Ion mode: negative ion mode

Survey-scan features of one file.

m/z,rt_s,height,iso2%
195.068,268,8.1e0,-
223.060,269,1.6e1,-
183.020,270,1.2e1,-
385.153,270,4.0e1,-
978.107,271,1.9e1,-
248.858,271,1.7e1,-
987.205,271,9.1e0,-
525.055,271,4.2e1,-
578.987,271,3.4e1,-
259.017,271,3.3e1,-
152.897,271,3.0e1,-
463.050,271,2.7e1,-
571.987,271,2.6e1,-
154.056,271,1.5e1,-
1359.392,272,9.3e0,-
331.994,273,9.1e0,-
115.920,273,9.1e0,-
581.189,274,3.3e1,-
593.179,276,1.2e1,-
414.086,276,3.9e1,-
591.167,276,2.6e1,-
661.115,276,1.3e1,-
419.127,276,1.3e1,-
744.111,276,4.1e0,-
431.095,277,3.5e1,-
604.111,277,2.6e1,-
728.046,277,2.6e1,-
681.080,277,2.4e1,-
729.047,277,2.0e1,-
665.149,277,2.3e1,-
672.084,277,1.9e1,-
668.057,277,1.5e1,-
725.091,277,1.3e1,-
973.365,277,1.1e1,-
861.332,278,1.6e1,-
580.994,278,7.1e0,-
963.269,279,2.8e1,-
907.327,279,2.7e1,-
704.048,279,1.3e1,-
164.074,279,5.7e0,-
567.209,280,1.9e1,-
455.090,280,4.1e0,-
117.929,280,7.5e0,-
183.014,281,1.7e1,-
718.291,282,2.7e1,-
103.927,282,1.2e1,-
464.068,282,1.0e1,-
419.134,283,3.6e1,-
134.985,283,1.0e1,-
797.304,284,1.6e1,-
134.992,284,1.4e1,-
183.016,284,1.6e1,-
771.248,284,1.5e1,-
966.304,285,4.1e0,-
102.950,286,2.5e1,-
977.298,286,2.0e1,-
581.196,286,8.1e0,-
585.201,286,2.5e1,-
486.044,288,3.8e1,-
593.097,288,3.6e1,-
953.304,288,1.1e1,-
562.072,288,4.3e1,-
371.123,288,2.9e1,-
354.111,288,1.8e1,-
463.146,289,4.3e1,-
390.130,289,3.3e1,-
179.068,289,2.7e1,-
101.024,289,7.1e0,-
919.350,289,8.1e0,-
754.219,290,3.6e1,-
914.347,290,1.2e1,-
665.677,290,2.3e1,-
584.134,290,1.3e1,-
1375.352,291,2.9e1,-
563.187,291,1.3e1,-
965.338,292,3.6e1,-
446.045,292,8.1e0,-
506.146,293,2.3e1,-
115.921,293,1.9e1,-
800.111,293,1.9e1,-
966.346,293,1.7e1,-
1465.144,294,4.4e1,-
768.040,294,4.2e1,-
1808.238,294,2.3e1,-
1153.079,294,8.9e0,-
238.052,294,4.4e1,-
151.039,294,3.6e1,-
1043.191,294,3.1e1,-
1095.139,294,2.6e1,-
1468.164,294,2.4e1,-
152.047,294,2.1e1,-
441.988,294,1.3e1,-
726.066,294,1.0e1,-
666.127,295,3.2e1,-
135.047,295,2.9e1,-
446.116,295,2.9e1,-
780.043,295,2.8e1,-
150.031,295,2.3e1,-
1092.116,295,1.5e1,-
735.338,295,1.2e1,-
1803.191,295,1.0e1,-
805.040,295,2.8e1,-
777.065,295,2.4e1,-
271.047,295,2.1e1,-
1069.141,295,2.0e1,-
585.121,295,1.8e1,-
715.105,295,1.6e1,-
1104.136,295,1.6e1,-
687.093,295,1.4e1,-
762.029,295,1.1e1,-
1134.102,295,9.1e0,-
696.162,296,3.6e1,-
1128.050,296,3.0e1,-
206.096,296,2.1e1,-
823.299,296,3.7e1,-
429.128,296,2.2e1,-
167.034,296,1.3e1,-
1131.044,296,1.0e1,-
467.173,297,4.5e1,-
489.952,297,2.1e1,-
723.119,297,1.9e1,-
766.035,297,2.8e1,-
351.020,297,2.8e1,-
590.982,297,1.6e1,-
971.145,297,1.0e1,-
654.175,298,3.1e1,-
409.031,298,2.1e1,-
349.002,298,2.0e1,-
753.224,299,4.2e1,-
719.088,299,3.9e1,-
143.952,299,3.4e1,-
617.050,299,2.8e1,-
579.132,299,2.1e1,-
770.041,299,2.0e1,-
206.092,299,1.8e1,-
115.921,299,1.5e1,-
744.050,299,1.4e1,-
203.938,299,9.1e0,-
803.013,299,2.9e1,-
1097.113,299,2.3e1,-
1096.133,299,2.1e1,-
772.030,299,1.2e1,-
926.135,299,9.1e0,-
1125.061,300,3.7e1,85
785.991,300,3.6e1,-
187.945,300,3.3e1,-
116.008,300,2.1e1,-
394.004,300,1.7e1,-
428.971,300,1.1e1,-
774.041,300,1.1e1,-
405.983,301,8.1e0,-
162.894,301,6.1e0,-
342.102,301,2.1e1,-
208.041,302,2.0e1,-
753.237,303,4.2e1,-
618.107,303,3.7e1,-
808.288,303,9.1e0,-
754.218,304,2.3e1,-
499.168,304,1.3e1,-
401.128,304,2.7e1,-
695.138,304,1.8e1,-
571.267,304,9.9e0,-
183.014,305,1.6e1,-
189.016,306,1.3e1,-
134.989,306,1.1e1,-
389.126,306,3.6e1,-
732.203,307,7.1e0,-
208.035,307,2.6e1,-
591.168,307,1.5e1,-
615.217,308,2.9e1,-
102.949,308,1.8e1,-
173.869,308,7.7e0,-
823.313,308,2.2e1,-
257.128,308,1.8e1,-
145.931,308,9.7e0,-
731.248,308,7.1e0,-
401.118,309,1.5e1,-
301.119,309,9.1e0,-
793.315,309,7.0e0,-
679.136,310,3.4e1,-
102.952,310,2.0e1,-
820.250,310,1.2e1,-
146.937,310,1.2e1,-
517.149,311,1.2e1,-
439.167,311,3.8e1,-
206.975,311,2.1e1,-
434.051,311,2.0e1,-
178.978,311,9.1e0,-
825.322,311,8.1e0,-
447.052,311,6.1e0,-
101.940,312,5.6e0,-
732.055,312,1.3e1,-
112.982,313,7.1e0,-
790.231,313,1.6e1,-
164.050,313,1.3e1,-
115.919,313,1.0e1,-
492.080,314,1.2e1,-
797.265,314,7.1e0,-
535.311,314,2.3e1,-
401.130,314,1.2e1,-
